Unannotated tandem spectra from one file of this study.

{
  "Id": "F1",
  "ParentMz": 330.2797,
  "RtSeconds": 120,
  "MZ": [330.2797],
  "height": [100]
}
